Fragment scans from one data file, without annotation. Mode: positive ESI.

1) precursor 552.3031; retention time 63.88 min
338.201:23 552.303:100
